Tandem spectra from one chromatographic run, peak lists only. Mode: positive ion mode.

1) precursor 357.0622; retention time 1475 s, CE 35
339.0509 100
341.0249 13
325.0828 11

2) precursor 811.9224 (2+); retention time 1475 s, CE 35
736.8383 100
680.5332 44
737.5573 29
788.5012 22
1165.5947 16
793.6279 11
679.8494 10
722.8154 9
1164.6799 8
666.5162 8
1066.4945 6
802.4885 6
1222.6375 6
1166.5505 5
681.4524 5
723.6378 5
1065.5394 4
789.6196 4
1223.6470 3
988.1448 3

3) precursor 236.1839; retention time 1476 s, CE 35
86.0949 100
87.1010 59
166.1007 24

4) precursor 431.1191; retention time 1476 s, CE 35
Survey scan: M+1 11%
183.0539 100
413.0723 10
415.0577 9
165.1304 7
141.1265 7
399.0252 6
225.2228 5
249.1675 5
291.1531 4

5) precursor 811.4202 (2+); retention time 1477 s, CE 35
736.5811 100
680.1048 52
788.1307 22
737.5245 21
666.0864 15
1164.5513 14
722.6475 13
1165.5615 11
681.0403 8
793.1526 8
1065.4315 8
1221.6490 7
801.7700 6
789.0320 5
1066.4497 4
723.4016 4
1222.6749 4
727.6776 3
794.0579 3
987.4709 3
1166.5115 3
994.5218 3

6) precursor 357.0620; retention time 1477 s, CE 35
339.0394 100
341.0040 14
325.0546 12

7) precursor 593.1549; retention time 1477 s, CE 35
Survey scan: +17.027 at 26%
430.1785 100
431.1887 96
575.0300 91
549.3041 75
574.1529 74
576.5368 60
548.6796 59
405.1544 57
381.1002 48
445.1146 45
577.2952 42
449.0617 42
413.3181 38
507.2820 35
463.1937 35
443.9358 33
344.2109 32
469.0554 29
566.4598 26
435.0074 25
395.2103 24
561.3236 24
412.3079 23
530.4896 23
354.1063 23
563.0439 23
495.7183 23
429.2430 22

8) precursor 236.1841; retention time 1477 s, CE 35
86.0999 100
166.1489 21

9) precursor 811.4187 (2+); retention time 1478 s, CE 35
736.6079 100
680.0862 48
737.4780 20
788.0955 19
1164.5896 16
722.6259 13
665.9559 11
681.0710 10
1165.5995 8
1065.4436 7
801.7422 6
1221.6539 6
793.1518 6
789.1004 6
727.6459 5
1222.6321 5
1066.4447 5
793.7835 5
994.3735 4
1042.5703 4
666.8680 3
1166.5793 3

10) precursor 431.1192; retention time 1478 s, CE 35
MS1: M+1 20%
183.0795 100
413.0788 12
414.9750 8
165.0174 8
141.0784 7
399.0578 7
225.0990 5
249.0419 5
291.0616 4
207.1376 3

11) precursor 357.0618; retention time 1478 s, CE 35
339.0092 100
340.9596 13
325.0393 10

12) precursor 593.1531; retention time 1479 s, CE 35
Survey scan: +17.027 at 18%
575.2813 100
431.2668 79
430.1804 71
577.1435 39
574.2457 32
502.5076 32
445.0890 27
381.2366 24
413.2572 24
549.0980 23
559.8669 22
463.1710 22
548.3079 21
405.1479 20
383.1787 19
449.0092 18
533.1407 17
507.4279 17
563.9580 16
395.2897 15
576.3257 14
511.5853 14
543.0052 11
352.8987 11
534.6680 11
546.4603 10
359.0472 10
350.3286 10

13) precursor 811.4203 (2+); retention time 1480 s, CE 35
736.6016 100
679.7961 28
680.5208 24
788.1520 18
1164.5508 17
737.5752 14
666.1061 12
722.6397 12
1165.5187 10
793.2889 8
1065.5465 8
1221.5454 6
789.1014 6
802.0640 6
794.0654 5
1066.5035 4
1222.5203 4
987.5953 4
723.3928 4
1042.6812 4
728.2042 3
994.4156 3

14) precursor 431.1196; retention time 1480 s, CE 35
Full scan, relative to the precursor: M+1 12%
183.0720 100
413.0785 13
414.9999 11
399.0113 10
165.1496 8
141.1510 8
225.0817 5
291.1183 5
249.0335 4

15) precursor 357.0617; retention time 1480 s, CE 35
339.1788 100
340.9723 12
325.0278 10

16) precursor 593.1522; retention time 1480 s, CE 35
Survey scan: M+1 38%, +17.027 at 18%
431.3451 100
430.1906 73
574.0867 63
575.2525 62
548.2795 47
577.0109 43
463.1711 42
442.9274 41
381.2168 41
549.2619 38
557.2780 36
533.3659 33
576.0279 32
445.2956 32
488.5912 29
565.7090 28
383.2282 28
511.3644 28
413.3395 28
561.6694 26
344.9566 26
528.7236 26
577.8306 24
494.5783 24
438.9706 24
551.9691 24
416.0729 22
339.0384 21

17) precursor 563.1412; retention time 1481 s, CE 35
533.6312 100
475.4229 34
545.1828 33
544.1401 23
553.5563 21
329.1620 21
534.6647 20
549.1552 17
542.3900 16
519.1866 15
532.0688 13
518.1397 13
525.9876 12
471.4205 12
554.4550 11
367.3376 10
248.9833 10
432.5208 10
530.2314 10
498.4528 10
502.1714 10
516.5320 10
531.1381 10
529.0234 9
476.9511 9
481.7886 9
439.1236 8
495.0840 8

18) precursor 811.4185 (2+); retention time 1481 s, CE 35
736.5831 100
680.1478 49
788.1656 22
737.5060 21
1164.5732 17
666.1340 11
723.1194 10
1165.5376 9
681.0434 9
793.3063 8
1065.5051 7
722.3470 7
1221.5391 6
802.0113 6
727.6247 5
789.0594 4
1222.4792 4
1166.5419 4
994.4439 3
1066.4049 3

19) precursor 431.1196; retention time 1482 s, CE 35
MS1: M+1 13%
183.0652 100
415.0469 18
413.0970 17
399.0863 13
165.0614 7
141.1753 6
225.0522 6
291.1562 5
249.0791 5
395.1353 3

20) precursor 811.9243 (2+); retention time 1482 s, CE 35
736.7675 100
680.3196 51
737.5362 47
788.5479 27
681.1359 17
1165.5251 16
723.0119 14
666.2451 11
802.1962 10
794.1004 8
1166.5562 8
1066.4980 8
1222.6033 8
1164.5760 8
728.0515 7
793.3356 4
738.4250 4
666.9955 4
995.5547 4
1065.5853 4
1221.5015 3

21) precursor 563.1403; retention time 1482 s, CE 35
533.6891 100
329.1437 70
475.1996 57
544.2668 50
545.2770 47
400.3103 29
542.6511 27
534.5361 25
503.1006 20
439.1130 20
502.0362 19
481.3977 19
471.5076 19
307.2347 18
547.7510 18
340.1107 18
353.2178 18
554.3383 17
247.0149 17
339.1639 16
395.1372 16
500.9349 16
519.3268 16
249.0977 16
531.2608 15
549.4751 15
535.5193 14
508.9344 14

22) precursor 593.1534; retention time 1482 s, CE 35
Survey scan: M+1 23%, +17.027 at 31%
575.1215 100
430.1986 81
574.0727 69
431.2455 50
577.3946 38
557.0003 37
381.3610 37
549.2451 36
448.9476 35
507.0582 33
359.1416 31
584.0616 28
511.4789 26
533.2336 25
531.3259 24
395.2637 24
445.1455 23
494.3430 22
489.1389 21
444.1188 20
560.5995 19
399.2823 19
405.2904 17
460.7876 17
546.5964 17
371.0346 16
421.1613 16
524.9989 16

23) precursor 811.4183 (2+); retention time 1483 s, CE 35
736.6100 100
680.0771 48
788.1297 20
737.4932 19
1164.5536 16
666.1005 14
1165.5486 11
680.9117 8
1065.4678 8
723.1179 7
1221.6326 7
722.4114 6
793.1638 6
802.0102 5
727.7559 5
1066.4980 4
789.2845 4
1222.5774 4
666.9946 3

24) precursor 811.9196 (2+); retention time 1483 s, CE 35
736.7877 100
680.2684 52
737.4930 44
681.0794 23
788.4949 21
1165.5492 19
723.1557 16
666.2085 14
802.1917 11
1066.4868 10
789.1323 9
1164.5754 8
1222.5735 7
794.0490 7
1166.5636 6
728.4612 6
666.9993 5
995.5386 5
793.3096 5
1065.5382 4
1223.5793 4
1221.5393 3

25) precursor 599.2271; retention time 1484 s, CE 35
581.3680 100
563.2557 64
580.6214 60
425.0790 35
509.5724 35
271.2224 34
576.3570 32
562.6112 27
272.1723 26
436.9852 25
549.3376 24
433.0393 23
436.3306 22
555.1651 21
371.0143 20
589.8576 20
418.3955 17
434.3755 17
518.4007 16
413.0729 16
569.3956 16
478.1745 15
568.3663 14
467.2232 14
410.7297 14
527.3853 13
540.2574 13
560.5290 13

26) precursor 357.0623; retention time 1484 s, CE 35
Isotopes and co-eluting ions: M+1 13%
339.0657 100
340.9438 14
325.0351 10

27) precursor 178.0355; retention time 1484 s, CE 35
146.0157 100
160.0558 16
145.0639 13
168.8159 12
156.9774 10
88.0807 8
136.0509 4
122.0531 3

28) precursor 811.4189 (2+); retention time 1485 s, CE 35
736.3362 100
737.0827 82
679.8987 50
680.5872 42
788.1231 30
1164.5176 24
666.0611 19
1165.5540 17
723.1057 15
801.7864 12
722.3822 10
793.5046 9
1065.4163 9
1221.5391 9
994.5833 8
1222.6050 8
727.7734 8
1066.4620 7
737.9199 7
987.5540 5
789.0961 5
1166.5972 5
308.1755 4
995.4816 4
1067.4990 4
667.1303 4
439.2753 3
1223.5636 3

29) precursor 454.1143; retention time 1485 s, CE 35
219.0630 100
348.0919 60
324.8653 38
308.1631 11
179.0258 8
251.1064 8
202.0936 7
379.0122 6
380.1492 5

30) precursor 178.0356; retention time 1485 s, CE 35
146.0264 100
145.0407 14
160.0494 13
150.1185 8
157.1597 7
88.0840 7
137.0934 6
136.1739 4

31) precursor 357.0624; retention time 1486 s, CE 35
339.0339 100
340.9591 14
325.0341 11

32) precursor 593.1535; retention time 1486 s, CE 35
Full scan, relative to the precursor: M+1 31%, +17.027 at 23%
577.1080 100
574.2768 73
431.1712 64
548.4037 58
430.3478 50
511.7365 42
502.5926 39
533.5549 38
350.2989 32
445.0774 29
381.2875 27
575.1911 26
578.0583 24
506.9853 24
549.2396 24
538.6561 21
507.8093 21
550.8465 20
530.3950 20
563.0632 20
484.1586 19
584.4223 19
576.0768 18
564.0219 18
557.2081 18
378.9957 16
472.7023 15
439.1351 15

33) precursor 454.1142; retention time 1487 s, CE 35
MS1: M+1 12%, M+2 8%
219.0987 100
348.0763 55
324.9601 39
308.1631 11
202.0238 10
251.0888 9
179.0560 8
378.9548 6
380.1563 5

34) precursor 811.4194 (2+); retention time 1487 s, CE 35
736.5850 100
680.0670 48
1164.5156 19
788.1286 19
737.4999 18
722.6160 13
666.0993 12
1165.5342 10
793.2261 9
680.9646 8
1065.4551 8
1221.5496 6
801.7277 6
1066.5011 5
994.4970 4
789.1342 4
1222.5914 4
794.0961 4
727.6378 3
987.5593 3
1166.5835 3
667.0256 3

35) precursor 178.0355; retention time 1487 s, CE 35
146.1108 100
157.0105 14
160.0278 13
145.0418 11
168.9349 6

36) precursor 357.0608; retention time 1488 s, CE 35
339.0659 100
340.9774 13
325.0166 11

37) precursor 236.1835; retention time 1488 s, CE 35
87.1196 100
166.1659 39
151.1070 5

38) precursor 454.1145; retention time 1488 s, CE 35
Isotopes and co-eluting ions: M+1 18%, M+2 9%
219.0427 100
348.1830 58
325.0518 32
308.1764 11
251.0410 9
179.0999 9
379.0128 8
202.0867 7
380.1487 7

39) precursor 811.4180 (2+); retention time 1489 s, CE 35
736.6183 100
680.5574 32
679.8629 25
1164.5669 16
737.5615 15
722.5513 12
788.4565 12
666.1447 11
1165.6367 8
787.8550 7
793.0759 7
1221.5369 7
801.5881 6
1065.5132 6
794.1091 6
1066.5126 5
994.4488 4
727.7045 4
1166.7009 3
723.5052 3

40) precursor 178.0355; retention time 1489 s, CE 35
146.1004 100
145.1430 20
160.0627 13
156.9802 10
150.1329 5

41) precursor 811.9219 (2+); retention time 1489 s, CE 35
736.8253 100
680.2604 53
737.5566 31
788.5163 24
681.0428 21
1165.5498 17
722.9910 16
793.6555 13
666.2502 11
802.2083 11
1164.5570 7
1166.5436 7
1066.4797 7
1222.6692 7
728.5355 5
1065.4968 5
789.4274 5
667.0880 4
1221.8746 4
995.4488 4
1223.6201 4
794.6786 3

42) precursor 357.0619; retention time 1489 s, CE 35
339.0814 100
340.9481 15
325.0512 11

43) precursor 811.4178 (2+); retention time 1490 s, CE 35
736.5942 100
680.1097 49
737.5064 19
1164.5142 19
788.1006 18
1165.5164 10
723.1022 10
681.0182 9
793.6961 9
666.5547 8
1065.4778 7
665.8465 7
722.3360 6
1221.5857 6
727.8117 5
1222.6792 5
802.0165 4
1066.5999 4
788.9564 4
994.5099 3

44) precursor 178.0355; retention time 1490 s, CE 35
146.1070 100
159.9545 14
145.0397 10
157.0720 9
88.1167 9
137.0953 3

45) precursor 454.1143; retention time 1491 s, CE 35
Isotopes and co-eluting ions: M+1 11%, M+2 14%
219.0814 100
348.1864 55
324.9073 39
251.0739 12
308.1192 11
179.1432 10
202.0580 8
378.9638 7
380.0301 5

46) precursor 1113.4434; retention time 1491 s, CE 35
1081.3038 100
919.3396 64
789.1637 23
950.9845 19
757.4807 17
958.3435 15
1090.4480 9
951.6212 9
634.5734 8
756.8682 8
1063.6832 8
883.4172 7
796.1484 7
1024.1814 6
1016.2921 6
739.4600 6
1036.9811 6
936.5077 5
666.2949 4
721.2646 4
990.6458 3
1092.0332 3

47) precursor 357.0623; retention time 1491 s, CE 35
339.0868 100
340.9908 14
324.9908 11

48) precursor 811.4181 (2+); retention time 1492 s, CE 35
736.3388 100
737.0880 89
679.7764 48
680.4022 43
1164.5160 28
722.5892 26
788.5826 21
666.1247 19
1165.5488 16
681.0820 16
1065.4578 13
787.8839 13
801.8470 12
1221.6512 11
793.2227 10
727.7464 9
994.4444 8
308.2484 6
1222.5697 6
793.9041 6
1066.4377 5
723.3449 5
728.5599 5
1166.4961 4
666.8975 4
995.5114 3
538.3943 3
794.5721 3

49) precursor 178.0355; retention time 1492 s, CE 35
146.1115 100
145.1797 18
160.1248 14
168.9965 11
165.8656 7
150.0459 4
136.0574 3
170.0285 3
137.0818 3

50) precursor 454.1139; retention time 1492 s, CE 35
219.1787 100
348.1143 55
324.9081 41
308.1249 9
251.1673 9
179.0866 8
202.0652 7
378.9697 6
380.0294 5
435.9483 5

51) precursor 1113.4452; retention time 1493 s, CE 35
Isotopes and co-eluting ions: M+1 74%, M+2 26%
1081.3351 100
919.4109 46
951.4197 22
757.3014 19
789.2546 16
1095.3682 13
933.4705 7
904.9846 7
1027.0515 6
931.4113 5
901.2911 5
1085.7163 5
796.5137 5
990.4774 4
634.1912 4
666.2086 4
972.2249 4
877.8835 4
958.4436 4
1053.6830 4
1044.6338 3

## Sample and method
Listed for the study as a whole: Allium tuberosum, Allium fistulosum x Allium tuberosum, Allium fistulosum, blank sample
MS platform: LTQ-FT (Thermo Fisher Scientific)
This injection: cultivar: Kinumidori; tissue: leaf; organism: Allium tuberosum
Project: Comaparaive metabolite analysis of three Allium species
